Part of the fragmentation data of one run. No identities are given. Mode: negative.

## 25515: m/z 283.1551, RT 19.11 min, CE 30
strong (>30%): 201.026

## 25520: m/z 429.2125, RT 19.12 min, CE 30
strong (>30%): 59.014 369.285 52.710 277.846

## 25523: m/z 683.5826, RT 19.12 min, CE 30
strong (>30%): 92.680 249.444 106.003

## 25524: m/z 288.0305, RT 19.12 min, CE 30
strong (>30%): 59.014
medium (5-30%): 227.973 203.973 185.963
weak (<5%): 228.981

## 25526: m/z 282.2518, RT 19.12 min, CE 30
strong (>30%): 282.252
medium (5-30%): 74.255 210.571 127.127 189.479

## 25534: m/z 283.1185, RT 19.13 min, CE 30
strong (>30%): 283.264
weak (<5%): 282.252 283.196 283.158

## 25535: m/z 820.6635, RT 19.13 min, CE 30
strong (>30%): 141.017
weak (<5%): 678.643

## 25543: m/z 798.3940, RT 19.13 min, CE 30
strong (>30%): 119.035 148.953 117.056 100.933 117.019 116.929 443.680 101.891 525.690 445.491

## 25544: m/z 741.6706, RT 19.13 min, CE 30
strong (>30%): 681.655
medium (5-30%): 680.650 439.435 451.433 438.428 682.661 253.217 645.640 411.402 679.643 450.435
weak (<5%): 396.390 423.407 663.646

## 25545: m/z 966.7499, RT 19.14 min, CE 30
strong (>30%): 281.248 267.234 253.217 279.235
medium (5-30%): 489.739 380.861 141.996

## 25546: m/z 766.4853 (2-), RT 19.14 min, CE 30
strong (>30%): 303.233 305.250 291.234
medium (5-30%): 304.239 152.997 568.289 272.271 262.089 268.398

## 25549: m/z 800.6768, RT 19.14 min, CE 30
strong (>30%): 121.029 678.642
medium (5-30%): 679.647
weak (<5%): 436.416 630.619 452.413 254.247 365.379 660.639

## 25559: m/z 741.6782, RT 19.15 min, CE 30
strong (>30%): 681.656
medium (5-30%): 680.650 439.435 451.436 438.430 253.216 682.661 450.432 396.391
weak (<5%): 645.639 395.398 679.642 254.220 663.646

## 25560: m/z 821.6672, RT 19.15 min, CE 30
strong (>30%): 141.017
medium (5-30%): 142.021
weak (<5%): 552.357 135.739

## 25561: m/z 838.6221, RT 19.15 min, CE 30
strong (>30%): 100.933 158.975
medium (5-30%): 159.066
weak (<5%): 101.934 97.066 101.025

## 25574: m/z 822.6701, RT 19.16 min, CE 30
strong (>30%): 141.017
medium (5-30%): 143.036 143.022 99.045 598.467 142.021 269.270

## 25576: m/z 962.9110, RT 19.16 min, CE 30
strong (>30%): 678.641
medium (5-30%): 679.646 630.619
weak (<5%): 283.265 411.382 175.043 408.823 452.412 498.103 525.052

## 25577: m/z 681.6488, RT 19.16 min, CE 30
strong (>30%): 681.653
medium (5-30%): 439.435 438.430 451.437 253.217 450.432 663.647 396.393 645.639 411.403 395.399 633.630 437.422
weak (<5%): 254.221

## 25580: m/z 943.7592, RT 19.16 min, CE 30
strong (>30%): 370.760 271.317 174.319

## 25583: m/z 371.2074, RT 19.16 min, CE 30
strong (>30%): 59.014 371.211 278.638 65.854 74.505 52.544 78.842 73.942

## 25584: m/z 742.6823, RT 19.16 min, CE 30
strong (>30%): 682.661
medium (5-30%): 681.657 451.437 439.436 452.438 281.250 440.437 438.428 254.221 253.218 664.645 680.652 423.402
weak (<5%): 412.410

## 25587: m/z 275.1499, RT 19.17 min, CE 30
strong (>30%): 275.147 59.014 74.713 119.596 98.604 269.653 85.473

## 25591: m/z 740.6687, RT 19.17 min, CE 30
strong (>30%): 681.656
medium (5-30%): 680.653 439.435 451.434 438.431 253.217 450.431 396.393 645.642 395.394 682.661
weak (<5%): 411.403 423.403 281.248

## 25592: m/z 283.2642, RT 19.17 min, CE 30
strong (>30%): 283.264
weak (<5%): 283.197 283.157

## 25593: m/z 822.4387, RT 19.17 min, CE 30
strong (>30%): 141.017
medium (5-30%): 142.021 804.513 543.134 732.949

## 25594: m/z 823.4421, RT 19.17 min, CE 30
strong (>30%): 141.017
medium (5-30%): 112.985 89.179 155.730 107.627 583.770

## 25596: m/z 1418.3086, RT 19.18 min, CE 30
strong (>30%): 678.636
medium (5-30%): 814.182 516.260 578.984 443.038 345.363 423.296 234.172 168.149

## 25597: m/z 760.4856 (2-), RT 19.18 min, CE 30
strong (>30%): 303.233 305.249 279.233
medium (5-30%): 152.996 304.238 439.227 306.252 281.247 277.219 441.244 678.648 280.236 303.190
weak (<5%): 415.228

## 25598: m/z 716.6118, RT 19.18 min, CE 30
strong (>30%): 389.255 679.647 279.234 152.996 114.908

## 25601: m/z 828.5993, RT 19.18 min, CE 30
strong (>30%): 267.233 148.952 381.373
medium (5-30%): 295.265 353.345 281.249 456.087 578.415 105.896

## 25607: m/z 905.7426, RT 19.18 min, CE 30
strong (>30%): 255.233 817.500 661.481 571.848 707.158 151.872

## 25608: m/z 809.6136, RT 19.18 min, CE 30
strong (>30%): 100.934 158.976
medium (5-30%): 173.817 396.818 159.976

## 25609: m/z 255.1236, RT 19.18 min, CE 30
strong (>30%): 255.233
medium (5-30%): 255.198
weak (<5%): 255.259 255.162 255.123

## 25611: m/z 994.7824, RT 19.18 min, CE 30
strong (>30%): 710.660 994.794 267.233 279.233 281.249 283.265
medium (5-30%): 269.246 265.218 104.865 110.066 231.917 248.290

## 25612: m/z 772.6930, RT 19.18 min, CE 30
strong (>30%): 713.677 303.234 305.248
medium (5-30%): 152.997 712.677 304.238 306.253 398.374 277.348 500.891 200.907 439.228 621.758 249.032

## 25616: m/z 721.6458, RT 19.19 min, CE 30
strong (>30%): 678.641 283.263 326.401 311.314 633.053 266.018 118.146

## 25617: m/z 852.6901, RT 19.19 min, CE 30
strong (>30%): 141.017
medium (5-30%): 710.666 173.045
weak (<5%): 396.454 765.561

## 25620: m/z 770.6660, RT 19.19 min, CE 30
strong (>30%): 710.667
medium (5-30%): 397.369 711.670 440.411 452.411
weak (<5%): 121.029 351.363 281.249 396.385 269.248

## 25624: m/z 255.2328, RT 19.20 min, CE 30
strong (>30%): 255.233
weak (<5%): 173.046

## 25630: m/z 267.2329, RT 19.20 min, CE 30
strong (>30%): 267.233
medium (5-30%): 160.998 225.230 209.189

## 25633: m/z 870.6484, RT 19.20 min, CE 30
strong (>30%): 100.934 158.975
medium (5-30%): 159.066
weak (<5%): 650.761 685.218 379.040 225.850

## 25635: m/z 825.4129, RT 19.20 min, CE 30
strong (>30%): 112.985 145.051
medium (5-30%): 524.547 112.732 120.561 118.596

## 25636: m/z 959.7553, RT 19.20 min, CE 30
strong (>30%): 230.701 789.880 491.274 597.360

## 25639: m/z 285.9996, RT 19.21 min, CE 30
strong (>30%): 59.014
medium (5-30%): 102.997 75.010 67.040

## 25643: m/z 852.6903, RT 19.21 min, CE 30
strong (>30%): 279.233 280.237
medium (5-30%): 396.394 395.391 140.012
weak (<5%): 314.074 458.983 272.711 731.802

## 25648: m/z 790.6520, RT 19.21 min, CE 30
strong (>30%): 141.016 758.339 386.862 98.948 237.728

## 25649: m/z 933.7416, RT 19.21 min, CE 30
strong (>30%): 283.266 859.710 289.101 220.013 494.865

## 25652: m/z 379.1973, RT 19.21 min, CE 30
strong (>30%): 59.014 57.035 61.988 54.003 99.045

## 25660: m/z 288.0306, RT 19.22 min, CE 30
strong (>30%): 59.014
medium (5-30%): 227.973 203.973
weak (<5%): 185.962 228.981

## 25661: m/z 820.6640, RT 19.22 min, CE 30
strong (>30%): 141.017
medium (5-30%): 327.942 270.438 494.480 99.486 137.450

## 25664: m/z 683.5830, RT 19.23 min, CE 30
strong (>30%): 303.234 114.125 81.138 90.948 238.706

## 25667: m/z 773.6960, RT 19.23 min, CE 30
strong (>30%): 305.248 303.233
medium (5-30%): 152.996 304.236 306.253 713.678 441.242 439.228
weak (<5%): 712.678 305.210 120.997 691.701

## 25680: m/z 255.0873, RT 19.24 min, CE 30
strong (>30%): 87.009

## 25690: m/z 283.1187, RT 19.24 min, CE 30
strong (>30%): 201.026

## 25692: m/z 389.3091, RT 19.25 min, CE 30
strong (>30%): 59.014
weak (<5%): 369.282

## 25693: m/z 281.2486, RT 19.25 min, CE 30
strong (>30%): 281.249
weak (<5%): 217.565

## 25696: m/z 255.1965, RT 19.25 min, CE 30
strong (>30%): 255.233
medium (5-30%): 255.198
weak (<5%): 255.259 255.162 255.123

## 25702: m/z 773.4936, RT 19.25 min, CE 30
strong (>30%): 305.249 303.233
medium (5-30%): 152.996 306.252 304.237 439.225 441.239
weak (<5%): 712.671 305.204 305.294 307.259

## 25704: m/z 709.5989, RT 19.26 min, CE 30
strong (>30%): 649.635 650.647 397.369
medium (5-30%): 407.410 440.410 406.407 452.413 269.250 422.403 281.249 396.386 650.976 364.357 443.453

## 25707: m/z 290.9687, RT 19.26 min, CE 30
strong (>30%): 61.988
medium (5-30%): 59.014 244.976 66.881 173.980
weak (<5%): 114.100

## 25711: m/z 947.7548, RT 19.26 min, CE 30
strong (>30%): 873.748 115.651 425.762

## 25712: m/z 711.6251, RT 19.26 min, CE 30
strong (>30%): 651.646
medium (5-30%): 398.372 441.416 440.411 397.373 453.413 407.409 352.367 652.651 269.248 406.412 79.075 301.803 452.225

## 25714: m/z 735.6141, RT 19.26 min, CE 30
strong (>30%): 438.898 181.715 457.580 82.013 151.246 177.160 129.385

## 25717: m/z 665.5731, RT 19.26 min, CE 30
strong (>30%): 543.116 338.195 190.018 102.921 572.237 160.944

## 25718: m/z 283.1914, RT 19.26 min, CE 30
strong (>30%): 201.026

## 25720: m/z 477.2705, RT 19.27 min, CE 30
strong (>30%): 59.014
medium (5-30%): 319.153 248.930 260.111 205.095 428.753 251.897 120.019

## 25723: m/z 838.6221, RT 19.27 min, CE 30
strong (>30%): 184.994 169.705 510.849

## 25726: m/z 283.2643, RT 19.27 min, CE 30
strong (>30%): 283.264
weak (<5%): 283.197 283.346 283.330

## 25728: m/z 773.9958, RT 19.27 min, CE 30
strong (>30%): 305.249 303.233
medium (5-30%): 152.996 306.253 304.237 439.225 441.240
weak (<5%): 259.242 307.258

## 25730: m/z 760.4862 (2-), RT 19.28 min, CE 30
strong (>30%): 303.233 305.249 279.233
medium (5-30%): 152.996 281.248 439.227 304.238 277.217 306.252 303.275 441.241
weak (<5%): 259.246 280.238 621.371

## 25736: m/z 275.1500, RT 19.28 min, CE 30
strong (>30%): 59.014 275.152 56.013 120.137

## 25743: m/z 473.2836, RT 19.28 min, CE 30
strong (>30%): 473.280 59.014
medium (5-30%): 142.065 317.270 244.853

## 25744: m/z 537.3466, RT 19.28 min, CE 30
strong (>30%): 59.014 477.327 61.989
medium (5-30%): 131.157 70.892 144.028 89.896

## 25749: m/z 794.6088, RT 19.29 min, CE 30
strong (>30%): 734.589 794.615 762.584 707.576 279.169 212.074

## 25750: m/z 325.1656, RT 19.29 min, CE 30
strong (>30%): 51.048

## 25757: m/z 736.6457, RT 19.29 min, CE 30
strong (>30%): 215.105 381.930 137.673

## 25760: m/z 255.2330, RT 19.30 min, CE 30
strong (>30%): 255.233
medium (5-30%): 255.198
weak (<5%): 255.259 255.161 255.123 255.303 255.287

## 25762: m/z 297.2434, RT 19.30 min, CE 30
strong (>30%): 297.244
medium (5-30%): 121.030

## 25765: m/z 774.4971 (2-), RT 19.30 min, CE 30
strong (>30%): 305.248 303.233 306.252
medium (5-30%): 304.236 152.996 439.223 441.243 440.231
weak (<5%): 307.258 305.202 715.591 442.245 259.247

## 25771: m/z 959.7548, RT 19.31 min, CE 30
strong (>30%): 695.590 365.810 753.657 307.329 332.845 107.042 270.902

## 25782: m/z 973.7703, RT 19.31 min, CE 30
strong (>30%): 530.903 553.623 620.658 108.763 103.547 171.575

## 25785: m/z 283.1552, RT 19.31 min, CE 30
strong (>30%): 283.264
weak (<5%): 283.197

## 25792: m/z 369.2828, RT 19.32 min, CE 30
strong (>30%): 369.287
medium (5-30%): 99.009 59.014 77.183 103.380

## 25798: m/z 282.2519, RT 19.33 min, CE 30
strong (>30%): 282.252
medium (5-30%): 201.025 168.977 165.862

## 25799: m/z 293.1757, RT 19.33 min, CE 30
strong (>30%): 193.160 293.178 249.187
medium (5-30%): 61.989

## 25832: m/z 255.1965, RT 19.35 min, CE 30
strong (>30%): 255.199
medium (5-30%): 173.048

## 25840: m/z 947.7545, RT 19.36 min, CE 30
strong (>30%): 692.661 665.438 230.269 364.247

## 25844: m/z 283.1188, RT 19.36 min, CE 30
strong (>30%): 283.264
weak (<5%): 282.252 283.198

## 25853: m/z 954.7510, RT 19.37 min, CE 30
strong (>30%): 281.250 267.234 241.218
medium (5-30%): 253.220 269.249 934.406 104.922 337.263 152.105

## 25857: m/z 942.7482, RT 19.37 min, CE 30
strong (>30%): 767.870 737.883 360.989 454.971 810.849 664.271 130.970 137.004 737.724 520.424 132.025 761.133 303.351 187.198

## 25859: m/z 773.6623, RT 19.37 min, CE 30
strong (>30%): 305.249 303.233
medium (5-30%): 152.996 306.252 304.237 441.241 439.225
weak (<5%): 305.294 305.202 515.577

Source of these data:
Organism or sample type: Caenorhabditis elegans
Mass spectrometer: Thermo Orbitrap ID-X Tribrid
Study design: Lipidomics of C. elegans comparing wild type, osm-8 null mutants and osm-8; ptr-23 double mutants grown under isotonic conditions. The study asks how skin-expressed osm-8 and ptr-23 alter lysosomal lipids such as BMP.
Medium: NGM plates with OP50, 51 mM NaCl
Time: day 1 adult
Genotype: wild type
Material: whole worms (day 1 adults)
Method: negative mode lipidomics, C18
Study: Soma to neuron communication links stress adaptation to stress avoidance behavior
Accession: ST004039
